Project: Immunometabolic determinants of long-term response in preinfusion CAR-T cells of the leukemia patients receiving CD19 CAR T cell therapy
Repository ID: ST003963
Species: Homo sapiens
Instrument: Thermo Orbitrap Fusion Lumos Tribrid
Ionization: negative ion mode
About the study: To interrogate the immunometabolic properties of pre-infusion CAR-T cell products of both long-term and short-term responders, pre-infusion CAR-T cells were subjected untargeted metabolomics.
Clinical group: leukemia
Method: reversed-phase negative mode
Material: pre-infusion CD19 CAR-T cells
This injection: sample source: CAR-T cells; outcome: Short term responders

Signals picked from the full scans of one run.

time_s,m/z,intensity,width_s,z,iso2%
2,202.046,1.1e5,4,-,-
3,202.061,3.5e5,1,-,-
3,232.903,3.4e5,2,-,-
3,160.918,2.5e5,2,-,-
3,202.102,1.9e5,10,-,-
3,231.895,1.6e5,3,-,-
3,259.862,1.6e5,2,-,-
3,376.818,1.5e5,2,-,-
3,332.828,1.2e5,2,-,-
3,322.898,1.2e5,2,-,-
3,660.711,8.5e4,8,-,-
3,185.914,7.5e4,3,-,-
3,306.869,3.5e5,6,-,-
3,112.999,2.9e5,2,-,-
3,280.869,2.8e5,7,-,-
3,264.874,1.4e5,6,-,-
3,626.649,1.2e5,4,-,-
3,669.654,1.0e5,10,-,-
3,218.869,1.0e5,6,-,-
3,405.790,9.9e4,5,-,-
3,106.944,9.6e4,43,-,-
3,201.352,8.6e4,8,-,-
3,668.656,7.6e4,6,-,-
3,338.840,7.5e4,7,-,-
3,697.655,6.5e4,6,-,-
3,423.798,6.4e4,6,-,-
3,312.860,6.2e4,7,-,-
3,252.830,5.7e4,10,-,-
3,706.647,5.3e4,7,1,-
3,588.692,5.0e4,8,-,-
3,922.509,4.9e4,5,-,-
4,622.708,3.9e5,7,1,31
4,189.932,3.8e5,18,1,74
4,486.787,3.6e5,8,1,24
4,340.855,3.5e5,11,1,18
4,772.581,3.2e5,5,1,-
4,202.096,3.1e5,9,-,-
4,386.842,3.0e5,8,-,-
4,191.924,2.7e5,6,-,-
4,486.766,2.6e5,6,1,17
4,698.655,2.4e5,6,-,-
4,292.869,2.4e5,7,-,-
4,472.761,2.3e5,9,1,-
4,145.942,2.2e5,20,-,-
4,179.937,2.1e5,44,-,-
4,202.473,1.9e5,3,-,-
4,768.638,1.6e5,6,-,-
4,147.939,1.5e5,11,-,-
4,567.728,1.5e5,7,-,-
4,474.782,1.4e5,7,-,-
4,586.692,1.3e5,6,-,-
4,342.825,1.3e5,42,-,-
4,550.729,1.1e5,6,-,-
4,466.816,1.1e5,10,-,-
4,551.727,1.1e5,6,-,-
4,398.760,1.0e5,8,-,-
4,620.712,1.0e5,7,1,-
4,105.936,9.2e4,13,-,-
4,152.905,9.1e4,9,-,-
4,100.954,8.0e4,11,-,-
4,434.806,8.0e4,8,-,-
4,475.781,7.9e4,8,-,-
4,917.515,7.3e4,4,-,-
4,364.799,7.0e4,4,-,-
4,439.808,6.8e4,7,-,-
4,690.622,6.8e4,5,-,-
4,296.820,6.7e4,9,-,-
4,322.873,6.5e4,7,-,-
4,442.750,6.2e4,7,-,-
4,840.568,6.2e4,6,-,-
4,478.798,6.1e4,6,-,-
4,665.659,6.1e4,7,-,-
4,484.772,5.8e4,7,-,-
4,470.766,5.5e4,5,-,-
4,618.765,5.5e4,11,-,-
4,406.811,5.5e4,6,-,-
4,538.748,5.5e4,5,-,-
4,121.951,5.5e4,14,-,-
4,537.718,5.3e4,23,-,-
4,178.290,5.1e4,3,-,-
4,675.654,5.0e4,6,-,-
4,560.685,5.0e4,7,-,-
4,117.056,4.9e4,48,-,-
4,196.895,1.8e5,14,-,-
4,808.286,8.1e4,3,-,-
5,544.691,2.1e5,8,-,-
5,298.835,1.6e5,10,-,-
5,121.030,1.4e5,50,-,-
5,135.045,8.1e4,25,-,-
5,376.852,6.9e4,8,-,-
5,300.832,5.4e4,10,-,-
5,542.695,5.2e4,8,-,-
5,138.020,7.3e4,49,-,-
5,770.639,5.7e4,8,-,-
5,766.643,5.5e4,7,-,-
6,546.690,1.1e5,6,-,-
6,320.887,1.0e5,19,-,-
6,472.834,6.7e4,17,-,-
6,408.823,5.3e4,11,-,-
7,404.847,2.5e5,12,-,-
